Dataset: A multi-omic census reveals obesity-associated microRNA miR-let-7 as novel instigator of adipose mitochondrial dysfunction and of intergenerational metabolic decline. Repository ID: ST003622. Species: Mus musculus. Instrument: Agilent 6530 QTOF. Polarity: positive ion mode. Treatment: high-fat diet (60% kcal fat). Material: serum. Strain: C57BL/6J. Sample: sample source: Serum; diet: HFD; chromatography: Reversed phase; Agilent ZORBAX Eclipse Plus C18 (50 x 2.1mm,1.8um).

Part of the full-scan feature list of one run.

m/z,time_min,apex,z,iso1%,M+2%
861.386,4.74,9.1e2,-,-,-
139.964,4.74,6.9e2,-,-,-
373.104,4.75,3.5e3,-,-,-
204.126,4.75,1.3e3,-,-,-
263.080,4.75,1.1e3,-,-,-
288.177,4.75,6.8e2,-,-,-
395.088,4.75,1.6e3,-,-,-
460.172,4.75,1.2e3,-,-,-
401.261,4.75,1.2e3,-,-,-
310.165,4.75,1.2e3,-,-,-
785.720,4.75,8.0e2,3,116,-
461.159,4.76,1.3e3,-,-,-
483.137,4.76,1.2e3,-,-,-
136.050,4.76,1.0e3,-,-,-
102.128,4.76,9.2e2,-,-,-
145.046,4.76,8.1e2,-,-,-
137.129,4.77,7.7e2,-,-,-
358.270,4.78,1.7e3,-,-,-
801.431,4.78,1.4e3,-,-,-
103.053,4.78,9.5e2,-,-,-
165.035,4.78,9.4e2,-,-,-
121.140,4.78,3.6e3,-,-,-
77.039,4.78,3.5e3,-,-,-
349.065,4.78,3.2e3,1,16,-
689.082,4.78,2.3e3,1,32,-
957.211,4.78,2.1e3,1,49,-
147.080,4.78,1.9e3,-,-,-
1017.152,4.78,1.8e3,1,51,-
1011.140,4.78,1.6e3,1,46,-
943.226,4.78,1.5e3,-,-,-
427.136,4.78,1.5e3,-,-,-
402.018,4.78,1.3e3,-,-,-
941.239,4.78,1.3e3,1,71,-
963.222,4.78,1.3e3,1,51,-
988.524,4.78,1.1e3,-,-,-
319.081,4.78,8.9e2,-,-,-
169.027,4.78,8.1e2,-,-,-
165.090,4.79,3.5e3,-,-,-
349.061,4.79,3.2e3,1,16,-
209.117,4.79,2.5e3,-,-,-
377.059,4.79,1.5e3,-,-,-
1027.104,4.79,1.5e3,-,-,-
420.153,4.79,1.2e3,-,-,-
367.033,4.79,1.2e3,-,-,-
666.105,4.79,9.7e2,-,-,-
980.197,4.79,9.0e2,-,-,-
665.100,4.79,8.9e2,-,-,-
105.046,4.79,7.5e2,-,-,-
418.131,4.79,1.0e3,-,-,-
972.184,4.79,1.0e3,-,-,-
1007.188,4.79,7.2e2,-,-,-
745.197,4.79,7.1e2,-,-,-
395.149,4.80,2.4e3,-,-,-
1025.472,4.80,1.7e3,2,103,-
182.985,4.80,1.7e3,-,-,-
676.660,4.80,1.6e3,3,101,-
352.060,4.80,8.9e2,-,-,-
101.079,4.80,8.3e2,-,-,-
505.186,4.81,8.7e2,-,-,-
103.956,4.81,8.0e2,-,-,-
151.107,4.81,7.1e2,-,-,-
1006.662,4.81,6.8e2,-,-,-
406.208,4.82,2.7e3,2,67,-
406.203,4.82,3.4e3,2,53,-
281.175,4.82,2.5e3,-,-,-
220.137,4.83,3.3e3,-,-,-
480.966,4.83,2.5e3,-,-,-
963.428,4.83,1.8e3,2,101,-
473.227,4.83,1.4e3,-,-,-
957.924,4.83,9.8e2,2,72,-
936.944,4.83,9.2e2,-,-,-
635.292,4.83,3.1e3,3,94,-
480.713,4.83,2.4e3,-,-,-
598.964,4.83,2.0e3,3,83,-
908.929,4.83,1.3e3,2,128,-
641.944,4.83,1.2e3,-,-,-
476.975,4.83,1.1e3,-,-,-
971.409,4.83,9.4e2,1,74,-
477.218,4.83,7.3e2,-,-,-
477.150,4.83,7.0e2,-,-,-
174.113,4.84,2.2e3,-,-,-
337.125,4.84,2.1e3,-,-,-
966.432,4.84,1.8e3,2,108,-
640.283,4.84,1.1e3,-,-,-
439.173,4.84,1.6e3,-,-,-
645.299,4.84,8.4e2,-,-,-
461.154,4.85,2.6e3,-,-,-
483.141,4.85,2.4e3,1,27,-
120.081,4.85,1.5e3,-,-,-
332.181,4.85,7.3e2,-,-,-
993.984,4.86,2.8e3,1,72,-
655.667,4.86,2.6e3,3,142,-
818.740,4.86,1.8e3,3,129,-
166.089,4.86,1.2e3,-,-,-
995.482,4.86,1.1e3,-,-,-
262.111,4.86,8.2e2,-,-,-
1005.480,4.86,8.1e2,-,-,-
663.346,4.86,1.3e3,-,-,-
1006.494,4.86,1.1e3,-,-,-
983.194,4.87,4.1e3,-,-,-
860.912,4.87,1.3e3,-,-,-
253.118,4.87,8.5e2,-,-,-
773.739,4.87,8.0e2,-,-,-
354.156,4.88,3.5e3,-,-,-
116.071,4.88,2.9e3,-,-,-
395.147,4.88,2.1e3,-,-,-
860.663,4.88,1.8e3,-,-,-
860.550,4.88,1.5e3,-,-,-
965.335,4.88,1.4e3,-,-,-
714.343,4.88,1.1e3,-,-,-
938.598,4.88,8.8e2,-,-,-
736.331,4.88,7.4e2,-,-,-
273.169,4.88,7.2e2,-,-,-
321.107,4.88,6.9e2,-,-,-
206.084,4.88,1.9e3,-,-,-
646.777,4.88,1.7e3,-,-,-
1041.340,4.88,1.1e3,-,-,-
955.033,4.88,8.9e2,-,-,-
1041.996,4.89,2.3e3,-,-,-
915.875,4.89,1.7e3,-,-,-
627.345,4.89,1.4e3,-,-,-
605.363,4.89,1.4e3,-,-,-
915.572,4.89,1.4e3,-,-,-
915.724,4.89,1.1e3,-,-,-
893.295,4.89,1.0e3,-,-,-
1004.477,4.89,1.3e3,-,-,-
893.143,4.89,1.3e3,-,-,-
892.848,4.89,9.9e2,-,-,-
980.621,4.90,3.1e3,1,87,-
461.155,4.90,2.6e3,-,-,-
405.039,4.90,1.8e3,-,-,-
392.256,4.90,1.7e3,-,-,-
755.151,4.90,1.7e3,-,-,-
723.217,4.90,1.5e3,-,-,-
739.182,4.90,1.4e3,-,-,-
165.092,4.90,8.7e2,-,-,-
125.000,4.91,1.2e3,-,-,-
77.039,4.91,9.1e2,-,-,-
247.109,4.92,1.5e3,-,-,-
792.838,4.92,1.1e3,-,-,-
820.455,4.93,9.0e2,-,-,-
837.718,4.95,9.0e2,-,-,-
977.009,4.95,8.4e2,-,-,-
893.816,4.96,1.6e3,-,-,-
968.900,4.96,1.2e3,-,-,-
1021.793,4.96,9.8e2,-,-,-
968.704,4.97,1.4e3,-,-,-
807.419,4.97,1.4e3,-,-,-
968.501,4.97,1.3e3,-,-,-
894.052,4.97,1.1e3,-,-,-
968.305,4.97,1.0e3,-,-,-
807.585,4.97,9.9e2,-,-,-
893.565,4.97,7.4e2,-,-,-
1021.372,4.97,1.7e3,-,-,-
1021.496,4.97,1.5e3,-,-,-
807.247,4.97,1.4e3,-,-,-
968.690,4.97,1.0e3,-,-,-
304.178,4.98,1.9e3,-,-,-
326.160,4.99,1.5e3,-,-,-
505.183,4.99,1.5e3,-,-,-
807.087,4.99,1.1e3,-,-,-
483.198,4.99,7.3e2,-,-,-
455.083,5.00,1.0e3,-,-,-
843.204,5.01,4.1e3,1,38,16
827.236,5.01,2.7e3,1,40,-
125.000,5.01,2.2e3,-,-,-
122.060,5.01,1.3e3,-,-,-
337.163,5.01,1.2e3,-,-,-
813.246,5.01,1.1e3,-,-,-
209.117,5.01,1.1e3,-,-,-
121.141,5.01,9.4e2,-,-,-
449.067,5.01,2.3e3,-,-,-
77.039,5.01,1.4e3,-,-,-
169.027,5.01,1.0e3,-,-,-
792.288,5.01,8.1e2,-,-,-
865.187,5.01,7.6e2,-,-,-
64.017,5.01,7.0e2,-,-,-
225.038,5.02,9.9e2,-,-,-
867.370,5.02,2.7e3,1,50,-
845.628,5.02,1.7e3,-,-,-
846.229,5.02,1.4e3,-,-,-
114.066,5.02,8.0e2,-,-,-
846.036,5.03,1.9e3,-,-,-
845.832,5.03,1.7e3,-,-,-
423.702,5.03,9.8e2,-,-,-
855.226,5.03,7.3e2,-,-,-
505.179,5.05,1.3e3,-,-,-
673.230,5.05,9.1e2,-,-,-
171.102,5.06,8.2e2,-,-,-
100.077,5.07,1.4e3,-,-,-
260.163,5.07,1.2e3,-,-,-
499.110,5.07,1.3e3,-,-,-
381.187,5.08,8.6e2,-,-,-
98.984,5.08,7.0e2,-,-,-
937.277,5.09,3.4e3,1,50,28
493.093,5.09,2.8e3,1,27,-
125.000,5.09,2.4e3,-,-,-
931.257,5.09,2.3e3,-,-,-
899.319,5.09,7.6e2,-,-,-
330.131,5.09,3.4e3,-,-,-
